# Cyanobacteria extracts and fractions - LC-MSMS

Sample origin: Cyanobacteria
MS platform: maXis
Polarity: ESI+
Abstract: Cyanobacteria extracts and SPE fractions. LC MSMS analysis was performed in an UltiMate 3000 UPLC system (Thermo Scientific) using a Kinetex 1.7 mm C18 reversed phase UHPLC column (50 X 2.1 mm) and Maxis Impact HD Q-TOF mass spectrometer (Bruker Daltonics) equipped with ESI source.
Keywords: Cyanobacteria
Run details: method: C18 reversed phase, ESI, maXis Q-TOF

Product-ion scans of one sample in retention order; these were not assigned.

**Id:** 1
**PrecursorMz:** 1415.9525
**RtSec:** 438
m/z 129.0270 | i 49.00
m/z 183.1164 | i 24.71
m/z 223.1513 | i 100.00
m/z 263.1860 | i 91.60
m/z 267.2173 | i 47.00
m/z 307.2153 | i 28.49
m/z 373.2651 | i 28.10
m/z 405.2579 | i 23.13
m/z 405.2931 | i 35.94
m/z 569.3823 | i 44.17
m/z 587.3934 | i 43.12
m/z 601.4102 | i 27.29
m/z 619.4207 | i 51.71
m/z 620.4240 | i 22.61
m/z 637.4320 | i 23.56
m/z 651.4479 | i 24.11
m/z 661.4324 | i 23.58
m/z 669.4582 | i 24.68
//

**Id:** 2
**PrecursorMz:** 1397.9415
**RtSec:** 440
m/z 129.0269 | i 43.80
m/z 183.1168 | i 27.44
m/z 223.1516 | i 100.00
m/z 224.1543 | i 16.70
m/z 263.1858 | i 69.34
m/z 267.2170 | i 36.94
m/z 289.2030 | i 17.65
m/z 307.2153 | i 21.62
m/z 319.2520 | i 17.20
m/z 373.2647 | i 22.51
m/z 405.2579 | i 19.20
m/z 405.2928 | i 26.22
m/z 569.3840 | i 35.03
m/z 587.3945 | i 31.67
m/z 601.4100 | i 19.87
m/z 619.4210 | i 37.65
m/z 661.4313 | i 16.48
m/z 669.4599 | i 16.15
//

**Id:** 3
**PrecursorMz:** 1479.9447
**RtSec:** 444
m/z 155.0465 | i 3.07
m/z 241.0894 | i 0.92
m/z 495.3279 | i 0.77
m/z 525.2632 | i 0.65
m/z 533.2539 | i 0.79
m/z 621.3079 | i 3.19
m/z 622.3094 | i 1.71
m/z 623.3173 | i 0.73
m/z 751.4661 | i 2.63
m/z 752.4637 | i 1.02
m/z 1254.7461 | i 0.65
m/z 1409.9406 | i 0.60
m/z 1419.9205 | i 1.25
m/z 1420.9321 | i 0.78
m/z 1421.9269 | i 0.55
m/z 1475.9279 | i 0.59
m/z 1477.9576 | i 1.17
m/z 1479.9447 | i 100.00
//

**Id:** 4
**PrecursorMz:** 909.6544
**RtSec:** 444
m/z 906.5903 | i 0.54
m/z 907.5313 | i 0.83
m/z 907.6369 | i 2.10
m/z 908.0480 | i 0.55
m/z 909.6539 | i 100.00
//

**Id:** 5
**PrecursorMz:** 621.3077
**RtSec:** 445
m/z 535.2687 | i 100.00
m/z 536.2719 | i 39.06
m/z 537.2751 | i 6.84
m/z 621.3079 | i 67.09
//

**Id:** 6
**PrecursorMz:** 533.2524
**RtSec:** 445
m/z 460.2210 | i 0.76
m/z 461.2663 | i 1.69
m/z 462.2664 | i 0.68
m/z 474.2359 | i 0.93
m/z 475.2456 | i 0.64
m/z 489.2615 | i 0.65
m/z 490.2341 | i 1.02
m/z 504.2135 | i 2.57
m/z 505.2570 | i 10.46
m/z 506.2598 | i 4.17
m/z 507.2682 | i 0.89
m/z 515.2436 | i 0.57
m/z 518.2278 | i 0.55
m/z 533.2526 | i 100.00
//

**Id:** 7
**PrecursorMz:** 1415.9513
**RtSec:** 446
m/z 129.0265 | i 8.03
m/z 155.0441 | i 8.22
m/z 183.1164 | i 6.34
m/z 223.1517 | i 19.49
m/z 263.1856 | i 18.37
m/z 267.2177 | i 5.95
m/z 269.1236 | i 6.34
m/z 309.1584 | i 6.02
m/z 373.2672 | i 6.00
m/z 569.3788 | i 6.01
m/z 587.3928 | i 5.80
m/z 601.4091 | i 5.29
m/z 619.4189 | i 10.52
m/z 651.4473 | i 6.41
m/z 1410.9396 | i 7.01
m/z 1411.9443 | i 100.00
m/z 1412.9435 | i 81.15
m/z 1413.9408 | i 28.03
//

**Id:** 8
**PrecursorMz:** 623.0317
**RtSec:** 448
m/z 393.9636 | i 4.83
m/z 475.9901 | i 4.47
m/z 477.9853 | i 8.63
m/z 529.3275 | i 7.94
m/z 533.2527 | i 28.95
m/z 534.2570 | i 10.90
m/z 535.2687 | i 100.00
m/z 536.2722 | i 37.03
m/z 537.2743 | i 7.47
m/z 540.0040 | i 22.30
m/z 558.0154 | i 6.18
m/z 621.3073 | i 70.17
m/z 621.3921 | i 65.72
m/z 623.0322 | i 27.68
//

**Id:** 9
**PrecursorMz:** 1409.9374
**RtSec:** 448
m/z 155.0460 | i 1.01
m/z 163.0892 | i 0.83
m/z 223.1488 | i 1.56
m/z 245.1679 | i 0.68
m/z 263.1858 | i 0.84
m/z 345.1471 | i 0.74
m/z 405.2943 | i 0.92
m/z 495.3227 | i 0.73
m/z 621.3111 | i 1.58
m/z 622.3069 | i 1.26
m/z 661.4261 | i 0.74
m/z 709.4493 | i 1.66
m/z 723.4681 | i 0.81
m/z 1111.6917 | i 0.67
m/z 1405.8939 | i 2.03
m/z 1406.9131 | i 3.19
m/z 1407.9143 | i 1.83
m/z 1409.9377 | i 100.00
//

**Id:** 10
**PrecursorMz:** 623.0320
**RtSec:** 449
m/z 393.9629 | i 4.90
m/z 413.9713 | i 4.55
m/z 455.9828 | i 5.45
m/z 475.9889 | i 6.78
m/z 477.9851 | i 11.19
m/z 533.2523 | i 25.46
m/z 534.2551 | i 9.07
m/z 535.2682 | i 100.00
m/z 536.2715 | i 34.06
m/z 537.2726 | i 6.81
m/z 540.0038 | i 31.10
m/z 558.0141 | i 9.42
m/z 621.3071 | i 60.39
m/z 621.3913 | i 13.20
m/z 623.0313 | i 37.67
//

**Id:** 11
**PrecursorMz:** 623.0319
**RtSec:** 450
m/z 331.9439 | i 11.82
m/z 351.9498 | i 5.97
m/z 393.9623 | i 18.16
m/z 413.9698 | i 10.99
m/z 415.9655 | i 11.23
m/z 455.9829 | i 15.78
m/z 457.9778 | i 6.32
m/z 475.9881 | i 19.46
m/z 477.9859 | i 39.65
m/z 533.2528 | i 8.02
m/z 535.2682 | i 61.68
m/z 536.2717 | i 21.95
m/z 540.0038 | i 89.67
m/z 541.0034 | i 9.84
m/z 558.0154 | i 29.03
m/z 621.3075 | i 40.31
m/z 621.3932 | i 15.16
m/z 623.0316 | i 100.00
//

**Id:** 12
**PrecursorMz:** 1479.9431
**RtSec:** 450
m/z 155.0461 | i 0.65
m/z 751.4693 | i 1.26
m/z 752.4767 | i 0.53
m/z 1195.7052 | i 0.91
m/z 1419.9221 | i 0.80
m/z 1479.9453 | i 100.00
//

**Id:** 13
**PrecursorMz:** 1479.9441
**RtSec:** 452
m/z 495.3278 | i 1.04
m/z 751.4641 | i 1.54
m/z 1195.7091 | i 0.61
m/z 1419.9191 | i 0.60
m/z 1420.9254 | i 0.70
m/z 1479.9440 | i 100.00
//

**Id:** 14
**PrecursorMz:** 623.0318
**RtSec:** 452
m/z 289.9292 | i 4.34
m/z 331.9433 | i 8.45
m/z 351.9503 | i 5.55
m/z 393.9624 | i 15.41
m/z 413.9712 | i 10.01
m/z 415.9659 | i 11.13
m/z 455.9836 | i 14.47
m/z 475.9891 | i 17.44
m/z 477.9848 | i 28.48
m/z 478.9842 | i 4.33
m/z 535.2693 | i 25.24
m/z 536.2720 | i 7.83
m/z 540.0037 | i 83.22
m/z 541.0077 | i 7.83
m/z 558.0157 | i 25.71
m/z 621.3088 | i 15.73
m/z 621.3923 | i 6.61
m/z 623.0317 | i 100.00
//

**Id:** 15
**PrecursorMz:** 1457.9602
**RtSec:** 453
m/z 129.0271 | i 71.24
m/z 155.0811 | i 29.42
m/z 165.0670 | i 24.98
m/z 183.1157 | i 28.12
m/z 189.0545 | i 40.75
m/z 223.1514 | i 100.00
m/z 263.1848 | i 89.55
m/z 264.1895 | i 26.22
m/z 267.2179 | i 51.17
m/z 307.2156 | i 25.95
m/z 351.2811 | i 23.71
m/z 373.2652 | i 44.63
m/z 405.2939 | i 51.07
m/z 629.4044 | i 42.19
m/z 661.4318 | i 67.53
m/z 662.4344 | i 28.08
m/z 679.4439 | i 32.79
m/z 711.4724 | i 29.47
//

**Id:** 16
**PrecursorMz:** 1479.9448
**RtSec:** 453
m/z 495.3259 | i 0.89
m/z 751.4641 | i 1.52
m/z 1479.9447 | i 100.00
//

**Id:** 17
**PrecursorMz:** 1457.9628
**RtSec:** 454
m/z 129.0269 | i 77.39
m/z 183.1170 | i 30.18
m/z 189.0547 | i 32.57
m/z 223.1513 | i 94.09
m/z 263.1858 | i 100.00
m/z 264.1894 | i 20.85
m/z 267.2175 | i 41.50
m/z 307.2157 | i 27.51
m/z 355.2556 | i 19.97
m/z 373.2650 | i 41.60
m/z 405.2938 | i 45.41
m/z 423.3091 | i 19.53
m/z 569.3836 | i 23.63
m/z 629.4043 | i 31.45
m/z 661.4322 | i 60.30
m/z 662.4345 | i 23.39
m/z 679.4434 | i 29.37
m/z 711.4662 | i 24.93
//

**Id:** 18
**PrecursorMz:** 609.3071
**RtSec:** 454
m/z 357.1962 | i 6.29
m/z 449.2315 | i 4.30
m/z 476.2141 | i 4.53
m/z 477.2252 | i 2.91
m/z 521.2515 | i 7.64
m/z 522.2588 | i 3.96
m/z 523.2668 | i 10.65
m/z 524.2684 | i 3.27
m/z 538.2519 | i 4.43
m/z 539.2620 | i 10.25
m/z 540.2697 | i 4.12
m/z 549.2477 | i 52.73
m/z 550.2551 | i 24.90
m/z 551.2538 | i 4.96
m/z 567.2598 | i 3.83
m/z 581.3119 | i 5.99
m/z 606.4370 | i 3.07
m/z 609.3069 | i 100.00
//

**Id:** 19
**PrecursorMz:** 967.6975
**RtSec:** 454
m/z 136.0497 | i 1.43
m/z 173.1306 | i 0.89
m/z 283.1299 | i 0.93
m/z 311.1298 | i 1.46
m/z 423.3300 | i 1.20
m/z 441.3420 | i 1.08
m/z 451.3285 | i 2.26
m/z 452.3342 | i 1.26
m/z 469.3402 | i 1.38
m/z 470.3400 | i 0.81
m/z 614.3946 | i 1.23
m/z 615.4036 | i 1.60
m/z 632.4033 | i 0.89
m/z 633.4091 | i 0.81
m/z 936.6084 | i 1.33
m/z 964.6031 | i 1.34
m/z 965.6441 | i 0.81
m/z 967.6963 | i 100.00
//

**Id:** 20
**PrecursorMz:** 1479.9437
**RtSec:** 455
m/z 495.3260 | i 0.91
m/z 751.4664 | i 1.55
m/z 752.4669 | i 0.60
m/z 1195.7108 | i 0.64
m/z 1419.9172 | i 0.75
m/z 1479.9434 | i 100.00
//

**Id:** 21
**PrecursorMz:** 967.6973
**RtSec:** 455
m/z 423.3315 | i 0.59
m/z 451.3264 | i 0.93
m/z 452.3301 | i 0.52
m/z 469.3374 | i 0.88
m/z 614.3967 | i 0.62
m/z 615.4028 | i 0.62
m/z 632.4044 | i 0.64
m/z 964.6199 | i 0.99
m/z 965.6255 | i 0.90
m/z 967.6981 | i 100.00
//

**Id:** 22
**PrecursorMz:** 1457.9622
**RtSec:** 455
m/z 123.0496 | i 22.57
m/z 129.0271 | i 92.29
m/z 183.1173 | i 33.96
m/z 189.0549 | i 31.91
m/z 223.1504 | i 79.39
m/z 263.1867 | i 100.00
m/z 267.2179 | i 48.39
m/z 289.2026 | i 23.78
m/z 307.2129 | i 29.64
m/z 319.2529 | i 24.01
m/z 321.2330 | i 24.10
m/z 351.2794 | i 36.62
m/z 373.2681 | i 37.43
m/z 405.2924 | i 42.65
m/z 629.4055 | i 28.81
m/z 661.4305 | i 62.89
m/z 679.4437 | i 23.27
m/z 711.4737 | i 23.22
//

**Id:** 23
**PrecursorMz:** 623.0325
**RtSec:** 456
m/z 287.9339 | i 3.55
m/z 289.9317 | i 5.68
m/z 331.9439 | i 8.80
m/z 351.9501 | i 6.38
m/z 393.9627 | i 14.93
m/z 413.9700 | i 9.86
m/z 415.9663 | i 10.19
m/z 455.9823 | i 12.19
m/z 457.9778 | i 5.30
m/z 475.9903 | i 16.38
m/z 477.9843 | i 26.11
m/z 535.2676 | i 5.30
m/z 540.0035 | i 77.40
m/z 541.0043 | i 8.14
m/z 558.0142 | i 26.20
m/z 621.3110 | i 3.85
m/z 623.0316 | i 100.00
//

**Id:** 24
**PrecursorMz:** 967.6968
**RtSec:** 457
m/z 964.6481 | i 0.63
m/z 965.6707 | i 0.68
m/z 967.6976 | i 100.00
//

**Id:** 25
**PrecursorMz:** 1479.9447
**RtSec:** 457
m/z 155.0427 | i 0.55
m/z 495.3308 | i 0.61
m/z 751.4774 | i 1.31
m/z 752.4785 | i 0.69
m/z 1195.6996 | i 0.51
m/z 1419.9208 | i 1.47
m/z 1420.9181 | i 0.70
m/z 1421.9346 | i 0.81
m/z 1479.9469 | i 100.00
//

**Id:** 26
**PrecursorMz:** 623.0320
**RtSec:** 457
m/z 289.9313 | i 4.87
m/z 329.9492 | i 3.54
m/z 331.9427 | i 8.88
m/z 351.9488 | i 4.72
m/z 393.9634 | i 13.51
m/z 413.9705 | i 12.31
m/z 415.9662 | i 9.35
m/z 455.9820 | i 14.39
m/z 457.9788 | i 6.01
m/z 475.9903 | i 17.13
m/z 477.9848 | i 32.60
m/z 535.2698 | i 3.94
m/z 540.0039 | i 74.78
m/z 541.0078 | i 9.31
m/z 558.0159 | i 24.86
m/z 559.0144 | i 3.82
m/z 621.3089 | i 4.57
m/z 623.0320 | i 100.00
//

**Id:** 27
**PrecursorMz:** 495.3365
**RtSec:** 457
m/z 95.0524 | i 0.72
m/z 109.0677 | i 0.69
m/z 163.1239 | i 1.16
m/z 173.1320 | i 0.61
m/z 195.1014 | i 0.67
m/z 212.0629 | i 0.95
m/z 214.1496 | i 0.61
m/z 285.1696 | i 3.23
m/z 286.1716 | i 0.91
m/z 453.3466 | i 0.62
m/z 461.3042 | i 0.65
m/z 476.3756 | i 0.62
m/z 479.2879 | i 0.54
m/z 492.3242 | i 1.77
m/z 492.3634 | i 1.38
m/z 493.3109 | i 1.33
m/z 493.3726 | i 1.56
m/z 495.3365 | i 100.00
//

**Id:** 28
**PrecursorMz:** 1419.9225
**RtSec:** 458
m/z 80.9999 | i 1.52
m/z 151.0850 | i 2.08
m/z 155.0471 | i 2.34
m/z 267.2199 | i 1.96
m/z 273.1334 | i 1.67
m/z 329.1600 | i 1.74
m/z 444.3178 | i 1.52
m/z 511.3393 | i 1.56
m/z 537.3672 | i 1.54
m/z 587.3929 | i 2.66
m/z 691.4432 | i 2.70
m/z 751.4621 | i 2.01
m/z 754.4717 | i 1.61
m/z 806.5444 | i 1.67
m/z 1415.9412 | i 1.56
m/z 1417.9070 | i 1.58
m/z 1419.9202 | i 100.00
//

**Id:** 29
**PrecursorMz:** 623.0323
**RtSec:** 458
m/z 287.9342 | i 3.94
m/z 289.9312 | i 5.67
m/z 291.9271 | i 4.46
m/z 331.9426 | i 9.28
m/z 351.9496 | i 7.95
m/z 373.9543 | i 4.03
m/z 393.9636 | i 19.76
m/z 395.9596 | i 4.77
m/z 413.9695 | i 12.87
m/z 415.9655 | i 10.50
m/z 455.9810 | i 16.63
m/z 457.9781 | i 4.88
m/z 475.9897 | i 19.05
m/z 477.9861 | i 29.65
m/z 540.0040 | i 82.62
m/z 541.0087 | i 7.79
m/z 558.0152 | i 27.39
m/z 623.0319 | i 100.00
//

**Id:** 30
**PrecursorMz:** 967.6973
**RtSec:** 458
m/z 199.1273 | i 0.57
m/z 285.1672 | i 0.56
m/z 299.0492 | i 0.63
m/z 433.3333 | i 1.53
m/z 501.3321 | i 0.82
m/z 567.3828 | i 1.23
m/z 570.3834 | i 0.59
m/z 963.6022 | i 0.69
m/z 964.4902 | i 0.54
m/z 964.6567 | i 0.80
m/z 965.5530 | i 0.92
m/z 965.6783 | i 1.98
m/z 967.6957 | i 100.00
//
